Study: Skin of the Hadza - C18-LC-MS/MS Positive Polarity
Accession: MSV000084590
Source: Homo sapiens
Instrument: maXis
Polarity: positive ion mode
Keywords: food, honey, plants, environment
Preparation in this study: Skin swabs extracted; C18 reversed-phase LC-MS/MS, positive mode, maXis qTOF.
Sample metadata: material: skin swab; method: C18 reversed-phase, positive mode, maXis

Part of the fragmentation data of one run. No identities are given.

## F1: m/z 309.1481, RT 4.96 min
133.0688   168
137.0618   147
144.0522   92
147.0456   157
161.0576   147
162.0655   129
163.0731   96
170.1013   120
171.0829   154
201.0900   107
229.0856   135
233.0650   110
235.0727   254
236.0795   123
255.1737   92
266.0472   96
269.1532   95
309.1485   1000

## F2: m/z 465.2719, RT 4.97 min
123.1159   126
144.0856   115
166.0982   133
191.0217   135
204.1039   124
209.1537   142
216.1728   119
261.1236   133
268.1060   131
273.1912   188
289.1506   117
295.1860   122
318.1755   147
343.3040   131
353.1914   124
419.2943   126
447.7419   126
465.2734   1000

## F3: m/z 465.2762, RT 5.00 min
121.1035   234
186.1618   264
199.1046   299
215.1532   291
230.9150   310
261.1293   222
265.1433   245
288.2015   222
309.1961   211
310.0291   218
354.1300   218
370.1177   222
375.2185   276
377.2238   222
407.2663   272
433.2629   215
463.2365   268
465.2700   1000

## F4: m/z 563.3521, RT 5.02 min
133.0852   256
135.0442   256
197.1069   261
199.1470   292
215.1484   347
250.1525   332
294.0468   367
317.1450   261
319.1557   352
335.2191   498
422.2600   261
503.1353   296
507.4838   256
515.6725   302
545.3467   271
553.3166   256
561.3418   1000
563.3524   548

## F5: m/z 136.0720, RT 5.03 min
93.0654   126
106.0442   10
107.0827   22
109.0627   98
117.9598   140
136.0718   1000

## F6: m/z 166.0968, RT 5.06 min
84.9565   238
89.1111   22
106.0829   22
122.8461   177
124.0863   493
125.9874   151
126.9477   221
141.9732   56
142.9747   229
143.9979   299
149.9666   281
152.8927   22
160.9918   264
162.0065   165
166.0949   1000

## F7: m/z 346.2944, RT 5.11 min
95.0851   189
98.9902   170
112.0761   170
128.0556   204
139.1107   208
146.1120   176
213.1236   182
227.2020   1000
227.2443   192
230.1367   233
232.1376   195
240.9715   204
263.0824   182
318.1443   214
322.1571   211
327.2119   179
337.7246   189
346.2952   705

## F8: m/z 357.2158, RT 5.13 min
97.1021   94
109.1048   100
139.0483   136
201.1098   105
203.1379   222
219.1752   1000
220.1806   196
221.1886   105
226.1900   151
243.1393   98
271.0796   103
296.6739   131
299.2685   96
339.2199   94
339.8537   119
345.2297   107
355.2922   210
357.2109   352

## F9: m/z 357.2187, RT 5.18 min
121.0383   327
139.0547   466
153.1254   243
163.1176   283
170.1539   327
185.1413   211
199.1390   191
218.0985   207
219.1735   1000
220.0466   203
222.1485   195
254.9842   203
308.1812   227
328.6562   211
329.1755   219
335.1724   351
354.3858   219
355.3521   231

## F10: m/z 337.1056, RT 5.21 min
85.0398   223
125.1052   273
139.1084   182
150.9508   211
179.1788   215
209.1572   215
223.1005   182
245.0658   194
259.2462   215
263.0760   194
268.1144   190
273.1447   231
277.2046   244
293.0183   248
305.6729   293
335.1816   351
335.2233   401
337.1063   1000

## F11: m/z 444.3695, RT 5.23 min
93.0660   150
96.0861   150
111.0845   152
113.1012   155
137.0989   147
173.0757   155
188.1176   158
210.0175   140
280.0916   155
307.2601   520
308.2664   145
309.9980   134
311.1332   171
325.2850   256
359.2145   150
405.1310   145
429.2569   155
444.3711   1000

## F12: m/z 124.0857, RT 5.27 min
91.0308   82
124.0868   1000

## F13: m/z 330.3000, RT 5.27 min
93.0716   538
119.0837   439
120.9628   485
139.0799   379
149.0704   386
166.9987   371
172.0986   409
181.0326   379
195.1129   364
203.1449   833
226.2168   432
277.2521   401
294.2736   409
295.2235   742
295.2839   401
312.2910   515
313.1629   417
330.2977   1000

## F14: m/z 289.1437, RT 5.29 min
83.0819   365
84.0835   365
119.0838   330
120.9566   756
141.1676   513
146.0469   278
151.0933   504
153.0880   356
155.1044   487
161.0583   452
169.1563   539
174.1339   374
179.0687   1000
189.1168   374
193.1270   278
233.2291   356
244.2102   452
263.2045   287

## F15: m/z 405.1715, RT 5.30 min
101.0600   312
110.0602   335
116.0015   353
131.9749   382
139.1127   335
143.1089   422
154.9347   497
183.1011   353
215.1686   353
230.9362   306
241.1316   480
300.1552   312
323.1277   335
341.1318   538
343.1476   370
364.1507   1000
375.1186   341
383.1708   312

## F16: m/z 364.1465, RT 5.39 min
93.0719   418
136.9233   732
154.9339   680
172.9416   373
178.1344   359
190.9535   359
213.1121   464
223.1374   444
232.0347   425
232.0834   359
263.2050   458
289.0162   386
323.1122   614
341.1331   1000
344.2892   386
349.2154   386
359.1379   824
360.1764   425

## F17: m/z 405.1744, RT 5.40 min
113.9664   558
116.0017   420
118.9561   391
136.9278   645
155.9924   413
170.0899   391
172.9390   594
191.0772   478
210.8946   507
212.9390   457
219.1771   435
229.9467   420
258.1206   427
297.1851   435
340.3826   406
341.1292   1000
343.1134   427
382.1782   435

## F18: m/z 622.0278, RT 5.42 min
133.0873   166
171.0961   119
215.1366   117
228.1290   217
245.9422   122
265.1953   166
267.9349   175
313.2337   130
379.2076   153
387.1145   144
393.9655   124
415.2375   203
437.2202   119
488.3323   119
540.0021   206
584.4109   146
585.3225   122
622.0276   1000

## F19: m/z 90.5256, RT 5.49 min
78.4791   38
79.0151   458
79.6814   191
88.0222   787
90.5257   1000

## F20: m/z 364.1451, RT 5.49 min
98.9821   761
123.1203   587
136.9220   1000
164.0699   489
171.1375   707
172.9349   511
174.9375   598
187.1505   500
323.1283   522
325.1200   500
341.1271   913
344.1186   685
345.2258   489
346.1353   652
347.1903   467
348.2135   478
359.1402   620
364.1448   924

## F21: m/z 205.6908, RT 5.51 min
75.9272   38
95.0793   405
100.1090   443
121.0972   290
128.1073   412
131.0882   351
137.1363   427
140.0786   443
161.1396   366
166.0935   511
177.1645   336
184.1859   1000
189.0379   267
189.1691   267
195.2357   282

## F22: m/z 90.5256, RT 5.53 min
79.0200   1000
88.0218   448
88.5251   331
90.5247   517

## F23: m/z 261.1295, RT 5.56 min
121.0968   162
128.9837   250
142.0782   181
153.0951   208
165.0746   306
166.0724   208
169.0474   185
183.0874   162
184.0993   315
186.1155   222
200.1887   181
203.1419   218
214.1196   218
215.9622   287
232.1217   181
245.1521   185
259.1268   199
261.1315   1000

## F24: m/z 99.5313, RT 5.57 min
81.0665   652
87.0018   420
87.0537   275
88.0231   928
97.0296   1000

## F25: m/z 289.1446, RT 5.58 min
120.9572   720
144.0787   854
145.0996   646
158.9989   792
161.0588   854
177.0665   512
178.0547   634
179.0676   524
179.0962   902
186.0781   695
192.0898   585
203.0944   1000
206.0946   720
223.1122   573
234.1808   537
235.2011   524
257.0834   671
268.0850   476

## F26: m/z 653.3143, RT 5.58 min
127.0451   343
172.9408   329
195.9631   534
197.9900   283
243.2204   301
297.2844   324
337.1052   356
341.1286   1000
341.1972   292
343.1372   283
362.2470   283
382.1511   384
406.7176   333
421.0990   279
464.7675   288
509.3161   365
527.3229   356
650.3093   393

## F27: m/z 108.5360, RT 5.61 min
97.0279   1000
103.0850   76
105.0116   970

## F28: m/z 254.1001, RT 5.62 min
81.0738   264
95.0852   295
137.0968   218
139.1094   214
151.0535   318
172.0959   687
173.0918   259
194.0765   214
214.1191   191
219.1361   250
223.1065   236
231.0879   455
233.1872   245
235.1495   209
235.2091   227
239.1497   200
239.1942   259
254.0974   1000

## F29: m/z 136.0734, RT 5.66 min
98.9823   198
116.9909   146
118.9647   166
136.0738   1000

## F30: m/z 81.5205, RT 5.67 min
79.0245   1000
80.0156   800

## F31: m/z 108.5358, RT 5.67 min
86.0051   939
87.0073   646
96.0063   631
98.9941   1000

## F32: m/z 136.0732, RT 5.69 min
118.0643   145
125.5369   167
136.0731   1000

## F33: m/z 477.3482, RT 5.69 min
123.1132   51
133.1058   59
163.1137   59
178.0228   50
183.1337   55
185.1950   47
218.1363   43
237.1260   45
244.1639   49
261.0547   43
314.1955   43
405.2193   48
417.1890   56
457.1863   55
470.2570   47
474.3272   44
475.2711   108
477.3462   1000

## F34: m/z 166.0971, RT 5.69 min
84.9590   484
124.0841   1000
125.0874   237
125.9868   649
137.0082   484
141.9798   577
143.9940   443
144.1766   134
144.9583   330
148.0844   309
148.9713   443
149.9508   433
159.1745   52
162.0038   515
163.0760   804
164.0703   639

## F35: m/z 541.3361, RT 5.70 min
107.0838   699
125.0947   1000
127.1079   570
129.1016   956
153.0930   624
185.8585   570
241.9613   645
247.1711   667
311.1264   613
381.2220   850
395.4653   613
399.2340   720
451.4907   602
498.4904   667
505.3542   968
507.4835   581
521.3090   634
534.8001   613

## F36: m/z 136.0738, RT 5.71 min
117.9567   136
124.9589   70
136.0745   1000

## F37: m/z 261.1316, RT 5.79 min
109.0991   133
113.0671   158
123.1121   130
143.0405   158
158.9342   127
183.1718   155
185.0278   158
199.1419   124
208.0090   158
210.1104   164
217.1367   130
220.1559   121
238.1257   164
250.1533   142
251.1574   121
256.9916   170
259.1987   121
261.1333   1000

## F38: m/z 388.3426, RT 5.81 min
138.0530   165
183.0774   179
186.0892   190
189.1693   154
215.1216   159
215.1750   176
269.2486   1000
269.3042   156
270.2516   330
288.1282   182
290.2955   173
332.2087   173
341.0140   162
370.3123   190
372.1950   196
386.2892   159
386.6629   170
388.3409   950

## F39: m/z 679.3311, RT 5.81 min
109.1010   173
147.1257   197
177.1355   231
221.1154   248
265.1034   204
293.2126   211
333.1697   163
374.1037   177
393.8425   173
437.1174   163
442.6717   170
445.0886   167
522.1998   170
559.3758   245
587.2902   173
669.3981   204
675.4301   167
679.3306   1000

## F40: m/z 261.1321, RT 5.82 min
87.0464   125
109.0637   147
169.1206   116
180.1383   125
184.0999   138
186.1109   113
200.1586   156
203.1400   183
208.1063   165
219.0949   208
221.1450   125
222.0032   156
225.1544   138
226.1041   138
230.1339   180
237.9996   193
245.1127   128
261.1311   1000

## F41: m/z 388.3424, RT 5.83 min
89.0612   205
103.0364   191
109.0967   191
153.1596   184
169.0764   222
177.1697   240
193.1273   181
216.0622   205
225.1521   201
269.2496   1000
270.2492   607
287.1769   184
306.1963   212
334.0953   201
345.7108   191
349.1774   177
386.3201   181
388.3388   857

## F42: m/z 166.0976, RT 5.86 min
84.9682   54
124.0861   417
125.0761   245
125.9849   263
143.9919   324
149.0415   58
149.9506   144
149.9774   176
162.0095   158
166.0958   1000

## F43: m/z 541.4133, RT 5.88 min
99.1167   407
127.1513   607
143.1100   435
147.1207   365
161.0966   393
169.1958   1000
208.1405   372
209.1513   379
211.0765   407
231.2314   752
365.1438   359
378.2679   352
381.1232   352
441.7221   386
498.4637   352
505.3454   352
506.3470   372
508.3846   379

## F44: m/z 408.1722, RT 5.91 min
85.0984   286
93.0718   296
99.1148   320
122.9242   291
137.0942   281
143.1066   266
157.1241   286
181.0891   271
203.1140   276
224.2003   330
241.1935   276
259.1338   296
287.1913   625
303.1574   315
348.3344   301
349.1325   399
367.1468   1000
385.1543   384

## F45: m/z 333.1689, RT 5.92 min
112.9887   94
123.0781   104
148.0596   108
149.0578   87
159.0257   89
173.0881   96
185.1915   125
188.1441   92
201.9984   128
214.0145   106
221.1377   113
252.1238   91
253.2139   1000
254.2147   232
289.1059   111
297.2624   109
308.0954   85
331.3339   83

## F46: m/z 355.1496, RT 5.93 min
97.1038   177
99.1183   243
142.9374   292
144.9361   193
174.1176   167
204.1857   216
221.1288   171
254.1863   193
263.2424   190
280.9063   203
296.2828   262
301.2141   177
307.8093   197
311.1249   167
331.1899   475
331.2941   223
339.2373   187
355.1521   1000

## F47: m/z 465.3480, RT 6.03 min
114.0910   152
114.1147   103
126.0704   134
175.1212   85
183.1182   78
226.1674   87
231.1852   85
247.1448   163
290.2121   88
307.8921   87
310.2094   103
314.9583   78
317.2232   113
318.2379   148
437.1932   85
438.3470   84
463.4542   81
465.3501   1000

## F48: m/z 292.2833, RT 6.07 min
83.0837   327
107.0713   313
141.1652   347
151.1000   353
152.1056   520
161.0589   1000
172.0935   320
179.0692   540
180.0764   347
181.0863   287
203.0488   300
211.1339   280
212.0449   307
219.1740   427
271.1402   293
275.2281   460
276.1227   360
292.2815   353

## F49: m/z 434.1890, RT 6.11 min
114.0931   410
127.1148   401
223.1336   461
241.1477   631
243.1655   875
259.1523   323
261.1753   396
279.1781   438
287.1914   424
297.2369   512
305.1988   452
313.2097   359
322.3075   355
331.2153   1000
341.2685   714
357.2409   567
375.2486   659
411.1733   599

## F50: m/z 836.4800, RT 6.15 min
193.0684   116
341.2654   1000
342.2678   455
343.2627   101
363.3119   169
380.3280   99
385.2894   277
417.2661   99
421.2237   927
422.2210   115
423.2098   132
437.1853   475
437.3185   97
443.2126   98
456.1956   151
465.2498   162
481.2228   209
755.4612   244

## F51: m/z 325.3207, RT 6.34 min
83.0475   157
91.0591   270
119.0513   191
121.1036   160
139.0730   169
143.1136   147
150.1406   179
162.9210   172
183.0527   179
185.1704   157
217.1973   241
264.2410   188
268.1562   163
289.2164   182
310.1133   151
314.1070   216
323.3460   147
325.3226   1000

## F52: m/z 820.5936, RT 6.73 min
89.0613   268
133.0849   480
134.0864   227
146.0944   187
155.0667   184
177.1099   171
221.1613   190
224.1666   212
235.7979   184
239.1559   212
244.1223   178
257.2458   171
323.0732   171
425.4138   227
457.1968   290
751.6788   181
818.4659   174
820.5977   1000

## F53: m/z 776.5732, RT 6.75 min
89.0602   154
133.0854   385
169.1889   146
188.0877   175
283.1815   148
283.2718   170
301.2707   154
304.2215   191
309.1901   175
321.2477   181
397.2544   189
479.3285   194
481.3242   213
498.2195   146
599.2700   151
693.4739   321
710.9373   159
776.5703   1000

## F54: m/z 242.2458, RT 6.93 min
85.0995   420
86.1134   420
99.1186   580
110.0139   338
111.0779   382
113.1350   357
127.1473   497
137.1286   318
141.1670   280
166.0746   185
183.2102   318
184.1458   357
184.2105   312
203.0027   280
223.1348   331
227.0543   376
227.1292   280
242.2476   1000

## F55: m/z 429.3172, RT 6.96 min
97.0962   71
105.0663   62
107.0853   66
144.0737   86
147.1145   63
155.0672   63
163.1494   60
174.0997   86
177.1111   60
273.2591   69
309.2769   74
311.3059   60
312.2139   69
329.1850   65
385.9505   72
409.3349   107
417.7407   78
429.3162   1000

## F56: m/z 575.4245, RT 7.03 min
123.1196   76
162.1485   88
171.1171   70
199.1542   76
201.1657   112
221.2310   71
242.1092   82
283.2458   72
322.2828   69
395.3675   114
396.3825   74
404.3364   83
411.3750   72
413.3775   693
414.3823   92
415.3867   79
572.4582   91
575.4168   1000

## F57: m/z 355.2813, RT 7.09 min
87.0445   151
95.0848   189
98.9488   172
109.1010   151
111.0618   165
117.0728   174
119.0884   169
131.0905   189
137.1294   143
147.0847   145
172.1018   129
175.1538   145
245.2227   285
263.2392   260
331.3054   267
332.3009   198
353.3478   169
355.2826   1000

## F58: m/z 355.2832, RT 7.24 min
102.0382   35
109.0597   34
121.0980   48
137.1367   41
147.0863   63
161.1400   38
163.1476   41
211.1695   34
245.2265   38
309.2959   38
313.2926   44
315.2793   42
331.3049   108
332.2941   49
334.7616   35
353.2812   39
353.3525   91
355.2828   1000

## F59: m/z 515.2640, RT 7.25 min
109.1054   18
124.0515   17
133.0874   36
175.0673   19
221.1306   18
313.2421   19
335.3039   20
361.2308   22
371.2603   31
397.2664   30
399.1799   19
435.3027   27
435.3689   140
436.3743   30
455.3209   20
512.3701   22
513.3524   43
515.2635   1000

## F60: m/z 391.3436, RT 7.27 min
89.0576   876
107.0715   641
113.1398   629
133.0846   899
151.0954   584
157.1023   618
195.1231   910
295.2628   742
298.3421   641
329.3167   730
337.8938   843
340.0498   742
349.3442   798
354.2816   753
373.3051   787
375.3053   787
377.3228   1000
391.3482   764

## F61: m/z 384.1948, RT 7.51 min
85.0969   43
121.0975   52
140.1401   47
142.9977   47
176.1528   48
181.0436   50
196.0747   48
205.1886   46
208.2157   56
272.0694   93
325.2880   53
338.3405   100
339.3059   43
340.2881   54
369.2289   44
382.1691   49
382.2644   59
384.1946   1000

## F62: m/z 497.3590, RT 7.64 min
176.1337   76
217.1201   161
246.1811   90
283.1848   107
381.2800   604
382.2767   127
383.2785   125
400.2835   80
423.2809   226
439.3192   274
440.3356   84
446.8176   83
456.7696   77
460.2946   91
479.3875   146
480.3465   77
495.3387   333
497.3579   1000

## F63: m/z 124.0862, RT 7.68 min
81.0679   15
89.0851   17
103.0036   22
105.0659   16
120.0638   15
124.0858   1000

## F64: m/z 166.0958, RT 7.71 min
80.9478   73
107.0435   141
107.0847   146
109.0813   151
109.1000   102
123.0909   124
124.0867   1000
125.0883   197
125.9886   92
148.1147   75
149.1133   34
151.0985   71
166.0962   917

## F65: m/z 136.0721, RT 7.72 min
135.9666   152
136.0719   1000

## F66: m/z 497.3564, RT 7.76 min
125.0584   77
165.0975   80
167.1398   80
243.2039   79
259.2482   94
265.1386   76
285.1578   77
305.2129   79
381.2751   646
382.2769   196
423.2835   151
425.3036   90
431.3109   93
439.3131   87
445.8962   76
456.3602   86
495.3443   205
497.3571   1000

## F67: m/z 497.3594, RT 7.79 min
125.1007   73
156.0394   73
161.1016   85
188.1013   75
313.2058   81
359.3125   77
367.2666   75
379.3241   73
381.2753   431
382.2780   135
383.2861   109
417.2335   76
423.2829   125
424.2806   97
439.3185   178
440.3259   117
495.3461   210
497.3571   1000

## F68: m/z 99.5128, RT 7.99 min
83.0843   1000

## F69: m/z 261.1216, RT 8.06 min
119.0408   92
141.9766   90
188.1385   125
191.0952   111
195.1344   19
218.1258   69
218.1552   46
220.1447   73
232.0993   50
240.1367   79
261.1230   1000

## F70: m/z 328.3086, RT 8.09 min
111.0600   333
121.0952   310
132.9843   287
139.1107   364
141.9814   333
147.1132   434
175.1766   388
219.2166   357
230.1408   434
237.2250   341
240.2231   488
267.2529   295
284.2702   318
289.1346   310
309.1586   411
311.3017   426
326.3705   426
328.3126   1000

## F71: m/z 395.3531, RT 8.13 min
86.0963   761
99.0779   666
105.0671   678
109.0973   714
123.1149   1000
145.0899   809
150.1285   655
155.1094   690
170.1479   797
206.8476   738
213.1536   690
257.2151   988
257.9266   655
350.3354   690
354.2686   678
371.2009   666
377.3897   774
393.1887   774

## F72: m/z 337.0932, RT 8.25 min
111.0515   161
115.9632   209
136.1135   223
142.1210   209
153.1246   182
195.1092   175
196.1882   151
196.2105   175
212.1129   164
251.1919   202
252.1381   185
283.2383   199
293.2869   219
296.2942   243
296.9071   185
298.3133   212
320.3033   188
337.0936   1000

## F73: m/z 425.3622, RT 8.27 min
95.0797   311
121.0946   230
123.1130   294
135.1098   326
147.1116   381
151.0949   215
173.1246   209
177.1569   282
205.1880   288
215.1722   235
231.2086   331
243.1994   256
244.2081   288
343.2893   404
423.2894   326
423.3489   238
423.4205   331
425.3625   1000

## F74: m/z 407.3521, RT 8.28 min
81.0655   348
85.0991   374
109.0955   581
149.0509   426
173.1262   407
178.1537   355
203.1703   432
227.1745   555
231.2050   368
255.1991   529
259.2529   407
266.1722   381
271.2292   393
311.2627   348
339.2987   426
358.3010   400
391.3503   490
407.3491   1000
